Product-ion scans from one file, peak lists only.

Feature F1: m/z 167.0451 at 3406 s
{"mz": [50.015,51.023,78.034,150.019], "intensity": [2,8,13,100]}
